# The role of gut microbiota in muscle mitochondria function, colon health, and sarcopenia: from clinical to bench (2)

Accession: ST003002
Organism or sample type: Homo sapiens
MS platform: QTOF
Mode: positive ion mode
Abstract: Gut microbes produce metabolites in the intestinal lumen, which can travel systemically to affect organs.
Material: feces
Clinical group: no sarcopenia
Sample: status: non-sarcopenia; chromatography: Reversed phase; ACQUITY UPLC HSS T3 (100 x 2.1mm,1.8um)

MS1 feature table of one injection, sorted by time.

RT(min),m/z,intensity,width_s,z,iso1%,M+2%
4.52,241.143,4.0e2,4,-,-,-
4.52,229.097,4.0e2,4,-,-,-
4.52,349.199,3.1e2,5,-,-,-
4.53,272.185,5.5e2,15,-,-,-
4.53,333.181,5.3e2,4,-,-,-
4.53,210.112,5.1e2,4,-,-,-
4.53,311.176,4.7e2,11,-,-,-
4.53,332.205,4.4e2,6,-,-,-
4.53,130.159,3.5e2,10,-,-,-
4.53,271.060,3.5e2,3,-,-,-
4.53,373.174,3.4e2,4,-,-,-
4.53,127.075,3.2e2,3,-,-,-
4.54,349.176,1.0e3,3,-,-,-
4.54,262.981,4.7e2,26,-,-,-
4.54,277.141,4.1e2,29,-,-,-
4.54,309.167,3.6e2,3,-,-,-
4.54,95.086,3.5e2,2,-,-,-
4.54,293.135,3.5e2,4,-,-,-
4.54,307.152,3.0e2,2,-,-,-
4.54,213.148,3.0e2,13,-,-,-
4.54,400.269,2.9e2,2,-,-,-
4.54,267.157,2.8e2,2,-,-,-
4.54,219.137,2.4e2,3,-,-,-
4.54,402.284,8.3e2,2,-,-,-
4.54,211.133,6.2e2,5,-,-,-
4.54,592.382,5.1e2,4,-,-,-
4.54,226.107,4.5e2,4,-,-,-
4.54,197.153,3.1e2,3,-,-,-
4.54,321.168,3.1e2,7,-,-,-
4.54,323.184,3.0e2,4,-,-,-
4.54,123.081,2.8e2,3,-,-,-
4.55,494.292,6.9e2,2,-,-,-
4.55,512.302,6.2e2,2,-,-,-
4.55,416.196,5.6e2,2,-,-,-
4.55,255.159,5.0e2,3,-,-,-
4.55,214.107,4.9e2,3,-,-,-
4.55,331.165,4.5e2,2,-,-,-
4.55,367.209,4.5e2,3,-,-,-
4.55,371.157,4.4e2,7,-,-,-
4.55,99.044,4.0e2,6,-,-,-
